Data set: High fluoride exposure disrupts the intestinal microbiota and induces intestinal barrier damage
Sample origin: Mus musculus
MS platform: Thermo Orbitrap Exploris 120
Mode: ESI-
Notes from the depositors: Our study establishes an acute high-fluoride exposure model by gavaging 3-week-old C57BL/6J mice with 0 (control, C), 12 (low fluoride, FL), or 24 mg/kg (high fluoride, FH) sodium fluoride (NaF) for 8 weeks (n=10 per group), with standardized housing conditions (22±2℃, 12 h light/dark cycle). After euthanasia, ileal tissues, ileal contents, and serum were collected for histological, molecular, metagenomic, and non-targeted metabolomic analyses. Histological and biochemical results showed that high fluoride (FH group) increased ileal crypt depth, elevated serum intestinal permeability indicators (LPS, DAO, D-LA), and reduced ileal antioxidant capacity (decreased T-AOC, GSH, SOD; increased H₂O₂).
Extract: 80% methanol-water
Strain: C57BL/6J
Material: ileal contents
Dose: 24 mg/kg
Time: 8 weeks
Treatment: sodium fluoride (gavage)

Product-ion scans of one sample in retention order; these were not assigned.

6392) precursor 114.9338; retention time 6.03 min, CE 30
1. [97.931, 2]
2. [99.926, 8]
3. [114.934, 100]

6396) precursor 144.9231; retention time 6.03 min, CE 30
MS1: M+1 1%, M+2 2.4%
1. [100.933, 100]
2. [101.933, 2]
3. [116.928, 1]
4. [144.923, 2]

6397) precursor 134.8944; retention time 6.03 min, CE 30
1. [134.866, 1]
2. [134.894, 100]
3. [134.916, 1]
4. [134.921, 1]

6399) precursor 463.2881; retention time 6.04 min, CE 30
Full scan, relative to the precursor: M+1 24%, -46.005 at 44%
1. [96.960, 17]
2. [104.849, 1]
3. [104.899, 1]
4. [152.996, 2]
5. [195.050, 1]
6. [197.035, 1]
7. [405.231, 18]
8. [419.248, 2]
9. [463.290, 100]

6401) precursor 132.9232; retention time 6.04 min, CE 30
1. [100.933, 22]
2. [115.920, 100]
3. [116.920, 3]
4. [132.923, 44]

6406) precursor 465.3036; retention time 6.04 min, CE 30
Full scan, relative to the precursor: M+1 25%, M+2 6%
1. [96.960, 7]
2. [465.303, 100]

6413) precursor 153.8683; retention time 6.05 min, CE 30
1. [153.868, 100]

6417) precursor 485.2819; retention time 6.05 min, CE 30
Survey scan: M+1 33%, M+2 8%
1. [53.921, 4]
2. [100.933, 2]
3. [116.928, 1]
4. [127.870, 1]
5. [412.136, 2]
6. [413.132, 1]
7. [485.281, 100]

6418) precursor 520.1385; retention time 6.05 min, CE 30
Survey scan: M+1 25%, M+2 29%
1. [125.873, 13]
2. [127.870, 21]
3. [155.883, 4]
4. [157.880, 8]
5. [170.888, 1]
6. [409.136, 51]
7. [410.140, 7]
8. [411.060, 2]
9. [411.133, 100]
10. [412.138, 2]
11. [482.167, 4]
12. [484.162, 9]

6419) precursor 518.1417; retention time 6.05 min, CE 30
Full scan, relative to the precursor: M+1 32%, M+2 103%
1. [125.873, 23]
2. [155.884, 7]
3. [168.892, 2]
4. [407.142, 2]
5. [409.136, 100]
6. [410.141, 3]
7. [482.165, 10]

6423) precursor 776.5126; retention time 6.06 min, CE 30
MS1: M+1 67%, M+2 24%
1. [116.929, 1]
2. [160.842, 3]
3. [253.217, 1]
4. [255.233, 1]
5. [281.248, 1]
6. [496.273, 1]
7. [776.512, 100]

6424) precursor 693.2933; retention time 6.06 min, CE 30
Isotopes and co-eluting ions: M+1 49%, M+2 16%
1. [100.933, 9]
2. [116.928, 100]
3. [126.949, 10]
4. [142.944, 7]
5. [154.944, 7]
6. [184.954, 21]
7. [198.934, 19]
8. [212.950, 6]
9. [255.232, 6]
10. [256.939, 21]
11. [613.279, 13]
12. [657.268, 10]
13. [675.281, 7]
14. [693.291, 43]

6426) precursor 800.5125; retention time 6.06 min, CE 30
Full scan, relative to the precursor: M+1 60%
1. [88.940, 1]
2. [88.948, 4]
3. [116.928, 4]
4. [496.273, 1]
5. [800.510, 100]

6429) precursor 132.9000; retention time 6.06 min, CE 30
1. [100.933, 23]
2. [115.920, 100]
3. [116.920, 3]
4. [132.900, 28]

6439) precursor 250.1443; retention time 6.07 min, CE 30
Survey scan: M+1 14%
1. [91.047, 1]
2. [117.082, 1]
3. [136.895, 1]
4. [250.144, 100]

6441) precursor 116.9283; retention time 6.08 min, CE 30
1. [99.926, 2]
2. [116.928, 100]

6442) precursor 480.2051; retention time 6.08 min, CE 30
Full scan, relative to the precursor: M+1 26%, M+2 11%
1. [96.960, 4]
2. [100.933, 32]
3. [116.928, 100]
4. [155.976, 4]
5. [156.960, 5]
6. [180.066, 13]
7. [283.264, 76]
8. [390.172, 3]
9. [400.193, 4]
10. [418.205, 27]
11. [442.295, 28]
12. [443.300, 12]
13. [444.299, 4]
14. [480.200, 5]

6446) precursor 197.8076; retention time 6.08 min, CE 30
1. [160.842, 25]
2. [162.839, 64]
3. [197.808, 100]

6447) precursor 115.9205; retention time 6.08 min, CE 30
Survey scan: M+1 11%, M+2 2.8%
1. [99.926, 3]
2. [115.920, 100]

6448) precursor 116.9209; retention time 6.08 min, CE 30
1. [99.926, 100]

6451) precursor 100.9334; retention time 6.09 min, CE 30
1. [99.926, 1]
2. [100.933, 100]
3. [100.961, 1]

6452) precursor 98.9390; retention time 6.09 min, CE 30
1. [97.931, 1]
2. [98.907, 1]
3. [98.939, 100]
4. [99.009, 1]

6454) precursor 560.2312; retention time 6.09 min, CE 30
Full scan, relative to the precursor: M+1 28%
1. [84.947, 5]
2. [116.928, 100]
3. [219.845, 7]
4. [451.981, 5]
5. [466.204, 4]
6. [517.397, 5]
7. [560.231, 5]

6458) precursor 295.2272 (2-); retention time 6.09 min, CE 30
1. [77.827, 2]
2. [100.934, 5]
3. [132.900, 4]
4. [134.894, 82]
5. [144.923, 3]
6. [195.139, 2]
7. [227.300, 3]
8. [227.934, 3]
9. [250.838, 4]
10. [276.820, 9]
11. [277.216, 6]
12. [277.818, 3]
13. [295.227, 100]
14. [395.979, 2]

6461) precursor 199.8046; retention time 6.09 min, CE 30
1. [99.926, 1]
2. [162.839, 44]
3. [164.836, 40]
4. [199.805, 100]

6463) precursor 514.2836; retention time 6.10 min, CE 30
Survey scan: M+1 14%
1. [64.960, 1]
2. [100.934, 2]
3. [127.870, 2]
4. [403.090, 3]
5. [405.086, 5]
6. [411.499, 1]
7. [514.283, 100]

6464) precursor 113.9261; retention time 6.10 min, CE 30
1. [41.998, 1]
2. [44.998, 2]
3. [46.002, 1]
4. [97.931, 3]
5. [108.967, 1]
6. [113.926, 100]

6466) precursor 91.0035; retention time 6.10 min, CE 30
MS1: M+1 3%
1. [44.998, 100]

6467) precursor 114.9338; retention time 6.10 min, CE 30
1. [97.931, 1]
2. [99.926, 8]
3. [114.934, 100]

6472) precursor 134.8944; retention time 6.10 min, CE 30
1. [117.918, 1]
2. [134.894, 100]

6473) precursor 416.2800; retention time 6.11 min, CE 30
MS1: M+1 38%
1. [83.086, 18]
2. [90.883, 22]
3. [103.913, 32]
4. [154.834, 20]
5. [216.853, 96]
6. [280.234, 35]
7. [380.202, 100]
8. [400.255, 25]
9. [416.276, 94]

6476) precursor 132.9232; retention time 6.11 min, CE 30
1. [100.933, 22]
2. [115.920, 100]
3. [116.920, 3]
4. [132.923, 43]

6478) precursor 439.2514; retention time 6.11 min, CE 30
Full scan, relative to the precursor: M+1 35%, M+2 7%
1. [84.939, 5]
2. [99.926, 2]
3. [100.933, 7]
4. [116.928, 25]
5. [137.094, 1]
6. [152.996, 2]
7. [369.336, 2]
8. [377.251, 4]
9. [395.261, 8]
10. [421.240, 2]
11. [439.251, 100]

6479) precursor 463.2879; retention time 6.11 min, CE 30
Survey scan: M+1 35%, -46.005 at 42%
1. [96.960, 17]
2. [99.925, 1]
3. [152.014, 1]
4. [152.996, 1]
5. [247.183, 1]
6. [320.656, 1]
7. [324.359, 1]
8. [377.279, 3]
9. [395.290, 5]
10. [405.231, 20]
11. [419.246, 1]
12. [463.288, 100]

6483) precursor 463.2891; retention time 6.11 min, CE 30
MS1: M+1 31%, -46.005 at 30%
1. [96.960, 15]
2. [162.839, 1]
3. [287.240, 1]
4. [307.999, 1]
5. [358.707, 1]
6. [377.281, 4]
7. [395.289, 5]
8. [405.231, 19]
9. [406.235, 1]
10. [419.251, 1]
11. [426.126, 1]
12. [463.287, 100]

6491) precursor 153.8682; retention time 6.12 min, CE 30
1. [153.835, 1]
2. [153.868, 100]
3. [153.901, 1]

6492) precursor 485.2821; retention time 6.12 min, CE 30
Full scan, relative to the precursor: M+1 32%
1. [53.921, 4]
2. [100.933, 3]
3. [116.928, 2]
4. [485.281, 100]

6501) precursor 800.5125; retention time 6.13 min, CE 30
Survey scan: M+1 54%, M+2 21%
1. [88.940, 1]
2. [88.948, 4]
3. [116.928, 11]
4. [117.928, 2]
5. [496.273, 1]
6. [800.510, 100]

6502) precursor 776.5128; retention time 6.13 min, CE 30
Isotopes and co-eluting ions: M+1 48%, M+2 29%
1. [160.842, 4]
2. [253.217, 1]
3. [255.232, 1]
4. [496.273, 1]
5. [776.511, 100]

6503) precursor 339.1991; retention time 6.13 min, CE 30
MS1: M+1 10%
1. [74.025, 3]
2. [139.144, 1]
3. [146.938, 2]
4. [199.851, 2]
5. [277.254, 1]
6. [295.264, 3]
7. [339.198, 100]

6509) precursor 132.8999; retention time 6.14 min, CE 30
1. [100.933, 22]
2. [115.920, 100]
3. [116.920, 3]
4. [132.900, 24]

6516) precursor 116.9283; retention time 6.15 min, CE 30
1. [99.926, 2]
2. [116.928, 100]

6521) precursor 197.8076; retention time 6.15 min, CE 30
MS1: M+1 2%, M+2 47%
1. [160.842, 23]
2. [162.839, 61]
3. [197.808, 100]

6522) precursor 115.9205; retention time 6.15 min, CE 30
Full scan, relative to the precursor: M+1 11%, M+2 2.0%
1. [99.926, 3]
2. [115.920, 100]

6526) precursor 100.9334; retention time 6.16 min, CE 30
1. [99.926, 1]
2. [100.933, 100]

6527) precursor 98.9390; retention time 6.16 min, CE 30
1. [97.931, 1]
2. [98.907, 1]
3. [98.939, 100]

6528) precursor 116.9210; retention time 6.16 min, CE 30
1. [99.926, 100]

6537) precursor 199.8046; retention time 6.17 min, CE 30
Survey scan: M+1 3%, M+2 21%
1. [99.926, 1]
2. [162.839, 45]
3. [164.836, 39]
4. [199.805, 100]

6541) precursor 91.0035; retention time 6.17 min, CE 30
1. [44.998, 100]

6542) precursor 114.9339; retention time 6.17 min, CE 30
1. [41.998, 1]
2. [97.931, 2]
3. [99.926, 10]
4. [114.934, 100]

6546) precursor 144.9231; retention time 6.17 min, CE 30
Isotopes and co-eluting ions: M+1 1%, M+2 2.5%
1. [100.933, 100]
2. [101.934, 2]
3. [116.928, 1]
4. [144.923, 2]

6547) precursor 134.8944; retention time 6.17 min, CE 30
1. [134.866, 2]
2. [134.894, 100]
3. [134.916, 1]
4. [134.921, 1]

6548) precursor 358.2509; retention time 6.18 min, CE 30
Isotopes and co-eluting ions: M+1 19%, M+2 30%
1. [64.091, 42]
2. [100.934, 100]
3. [144.922, 38]
4. [199.850, 47]
5. [267.787, 76]

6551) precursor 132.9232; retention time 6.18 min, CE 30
1. [100.933, 22]
2. [115.920, 100]
3. [116.920, 3]
4. [132.923, 43]

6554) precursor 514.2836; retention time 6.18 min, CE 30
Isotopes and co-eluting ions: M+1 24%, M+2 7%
1. [75.008, 1]
2. [100.933, 2]
3. [116.928, 1]
4. [160.842, 2]
5. [179.108, 1]
6. [269.103, 1]
7. [297.335, 1]
8. [403.087, 1]
9. [405.085, 2]
10. [514.283, 100]

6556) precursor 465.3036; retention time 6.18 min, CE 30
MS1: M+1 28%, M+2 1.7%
1. [96.960, 8]
2. [465.303, 100]

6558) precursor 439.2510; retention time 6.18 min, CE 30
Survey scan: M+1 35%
1. [84.939, 5]
2. [87.045, 1]
3. [99.926, 2]
4. [100.933, 6]
5. [116.928, 27]
6. [152.996, 1]
7. [316.763, 1]
8. [377.253, 3]
9. [395.261, 10]
10. [421.242, 2]
11. [439.251, 100]

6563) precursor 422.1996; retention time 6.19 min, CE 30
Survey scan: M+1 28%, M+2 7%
1. [100.933, 100]
2. [101.934, 2]
3. [115.921, 1]
4. [116.928, 5]
5. [404.190, 3]

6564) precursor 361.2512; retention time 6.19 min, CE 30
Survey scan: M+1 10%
1. [54.788, 99]
2. [85.219, 100]
3. [140.103, 98]

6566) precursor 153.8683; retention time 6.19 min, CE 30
1. [153.835, 1]
2. [153.868, 100]
3. [153.901, 1]
